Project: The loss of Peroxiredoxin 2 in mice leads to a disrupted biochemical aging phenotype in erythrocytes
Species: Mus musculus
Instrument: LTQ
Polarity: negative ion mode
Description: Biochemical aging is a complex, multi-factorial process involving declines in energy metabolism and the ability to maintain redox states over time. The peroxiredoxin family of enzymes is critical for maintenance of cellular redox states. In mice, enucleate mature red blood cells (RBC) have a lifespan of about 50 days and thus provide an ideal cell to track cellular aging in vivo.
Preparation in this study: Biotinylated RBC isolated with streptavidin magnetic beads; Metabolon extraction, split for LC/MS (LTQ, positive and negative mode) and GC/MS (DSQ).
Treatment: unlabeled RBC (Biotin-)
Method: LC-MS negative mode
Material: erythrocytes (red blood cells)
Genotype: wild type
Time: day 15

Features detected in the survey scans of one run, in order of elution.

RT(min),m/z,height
6.04,412.8,5.5e3
6.04,391.9,4.3e3
6.04,574.7,4.0e3
6.04,780.3,3.7e3
6.04,584.6,3.6e3
6.04,824.4,3.6e3
6.04,217.1,3.0e3
6.04,594.8,2.8e3
6.04,289.1,2.4e3
6.05,690.7,9.0e3
6.05,162.2,8.0e3
6.05,716.5,7.6e3
6.05,437.5,5.1e3
6.05,680.4,4.9e3
6.05,495.3,4.4e3
6.05,765.6,3.9e3
6.05,273.3,3.6e3
6.05,658.2,3.4e3
6.05,654.0,2.9e3
6.06,178.3,7.6e3
6.06,665.0,7.1e3
6.06,687.9,3.8e3
6.06,803.5,3.4e3
6.06,240.1,3.4e3
6.06,512.3,3.3e3
6.06,471.3,2.7e3
6.06,261.3,1.0e4
6.06,420.4,8.8e3
6.06,180.1,6.8e3
6.06,421.3,5.7e3
6.06,882.0,5.2e3
6.06,682.1,5.0e3
6.06,427.6,4.0e3
6.06,707.2,3.9e3
6.06,260.2,3.4e3
6.06,562.5,3.3e3
6.06,110.3,2.9e3
6.06,370.5,2.6e3
6.06,494.0,1.6e3
6.07,889.1,1.2e4
